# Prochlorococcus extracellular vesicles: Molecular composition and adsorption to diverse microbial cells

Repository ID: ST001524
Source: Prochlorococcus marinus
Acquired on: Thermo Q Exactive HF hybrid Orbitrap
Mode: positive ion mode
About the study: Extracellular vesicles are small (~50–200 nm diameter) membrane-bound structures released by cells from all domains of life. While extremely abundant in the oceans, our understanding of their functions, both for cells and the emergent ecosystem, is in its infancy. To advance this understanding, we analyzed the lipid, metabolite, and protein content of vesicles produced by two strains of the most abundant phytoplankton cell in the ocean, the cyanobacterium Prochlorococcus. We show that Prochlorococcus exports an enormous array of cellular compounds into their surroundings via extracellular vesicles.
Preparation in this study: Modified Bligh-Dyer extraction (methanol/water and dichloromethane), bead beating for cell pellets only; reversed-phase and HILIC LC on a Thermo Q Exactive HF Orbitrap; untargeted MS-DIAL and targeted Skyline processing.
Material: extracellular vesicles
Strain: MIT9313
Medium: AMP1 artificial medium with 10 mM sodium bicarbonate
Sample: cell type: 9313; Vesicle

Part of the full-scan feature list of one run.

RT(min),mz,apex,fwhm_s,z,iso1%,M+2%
24.22,310.879,3.4e5,15,-,-,-
24.22,162.906,3.3e5,13,-,-,-
24.22,260.883,3.1e5,13,-,-,-
24.22,274.858,3.0e5,13,-,-,-
24.22,528.740,2.9e5,8,-,-,-
24.22,380.790,2.6e5,10,-,-,-
24.22,187.945,2.3e5,23,-,-,-
24.22,326.887,1.9e5,15,-,-,-
24.22,94.066,1.8e5,46,-,-,-
24.22,310.913,1.8e5,12,-,-,-
24.22,231.116,1.7e5,49,-,-,-
24.22,102.034,1.5e5,22,-,-,-
24.22,232.842,1.3e5,7,-,-,-
24.24,274.826,5.5e5,12,-,-,-
24.24,284.867,3.8e5,15,-,-,-
24.24,422.777,2.4e5,8,-,-,-
24.24,302.842,1.9e5,13,-,-,-
24.24,205.957,1.8e5,14,-,-,-
24.24,634.706,1.7e5,7,-,-,-
24.24,89.071,1.7e5,47,-,-,-
24.24,464.799,1.5e5,8,-,-,-
24.25,220.890,3.5e5,15,-,-,-
24.25,234.834,3.3e5,12,-,-,-
24.25,176.939,3.0e5,14,-,-,-
24.25,264.886,2.3e5,16,-,-,-
24.25,96.056,2.0e5,47,-,-,-
24.25,222.894,1.3e5,10,-,-,-
24.27,218.896,3.9e5,18,-,-,-
24.27,127.087,3.1e5,51,-,-,-
24.27,149.082,3.1e5,55,-,-,-
24.27,472.772,2.5e5,11,-,-,-
24.27,230.913,1.7e5,11,-,-,-
24.27,340.797,1.3e5,9,-,-,-
24.27,131.082,1.2e5,42,-,-,-
24.27,252.916,1.1e5,7,-,-,-
24.28,204.916,5.7e5,17,-,-,-
24.28,138.066,3.5e5,57,-,-,-
24.28,300.841,3.1e5,14,-,-,-
24.28,234.869,2.9e5,13,-,-,-
24.28,154.098,2.5e5,49,-,-,-
24.28,342.861,1.9e5,12,-,-,-
24.28,122.970,1.8e5,19,-,-,-
24.28,260.850,1.8e5,12,-,-,-
24.28,219.893,1.7e5,9,-,-,-
24.28,138.944,1.6e5,16,-,-,-
24.28,97.040,1.5e5,42,-,-,-
24.28,488.747,1.3e5,4,-,-,-
24.28,175.098,1.3e5,42,-,-,-
24.28,181.108,1.3e5,17,-,-,-
24.28,126.078,1.1e5,11,-,-,-
24.28,402.798,9.5e4,6,-,-,-
24.28,162.929,8.5e4,19,-,-,-
24.30,152.082,3.2e5,54,-,-,-
24.30,152.920,3.2e5,14,-,-,-
24.30,219.930,3.1e5,18,-,-,-
24.30,198.876,2.5e5,14,-,-,-
24.30,182.902,2.3e5,17,-,-,-
24.30,199.949,2.2e5,15,-,-,-
24.30,268.890,2.0e5,13,-,-,-
24.30,344.858,1.9e5,24,-,-,-
24.30,360.833,1.7e5,11,-,-,-
24.30,215.093,1.2e5,46,-,-,-
24.30,115.051,1.2e5,41,-,-,-
24.30,238.868,1.2e5,8,-,-,-
24.30,168.113,1.0e5,42,-,-,-
24.30,177.973,1.0e5,7,-,-,-
24.30,276.824,9.7e4,4,-,-,-
24.31,174.896,4.9e5,16,-,-,-
24.31,125.071,4.8e5,57,-,-,-
24.31,118.123,2.9e5,50,-,-,-
24.31,212.852,2.4e5,12,-,-,-
24.31,177.976,1.4e5,16,-,-,-
24.31,280.860,1.3e5,11,-,-,-
24.31,130.061,1.2e5,42,-,-,-
24.31,148.097,1.0e5,41,-,-,-
24.33,203.956,3.7e5,28,-,-,-
24.33,163.133,2.1e5,48,-,-,-
24.33,142.098,1.7e5,48,-,-,-
24.33,276.850,1.6e5,10,-,-,-
24.33,139.098,1.5e5,41,-,-,-
24.33,322.845,1.1e5,24,-,-,-
24.33,366.841,1.0e5,23,-,-,-
24.33,180.159,7.8e4,38,-,-,-
24.33,164.093,7.2e4,20,-,-,-
24.35,136.087,3.9e5,52,-,-,-
24.35,125.082,3.7e5,57,-,-,-
24.35,102.067,3.2e5,50,-,-,-
24.35,239.928,2.7e5,23,-,-,-
24.35,260.876,2.4e5,26,-,-,-
24.35,116.082,2.0e5,47,-,-,-
24.35,278.881,2.0e5,38,-,-,-
24.35,254.868,1.5e5,10,-,-,-
24.35,382.815,1.2e5,15,-,-,-
24.35,328.885,1.2e5,32,-,-,-
24.35,286.868,1.1e5,9,-,-,-
24.35,106.087,9.9e4,40,-,-,-
24.35,150.103,9.7e4,41,-,-,-
24.35,154.918,8.5e4,8,-,-,-
24.36,137.984,5.5e5,47,-,-,-
24.36,137.980,4.7e5,21,1,12,-
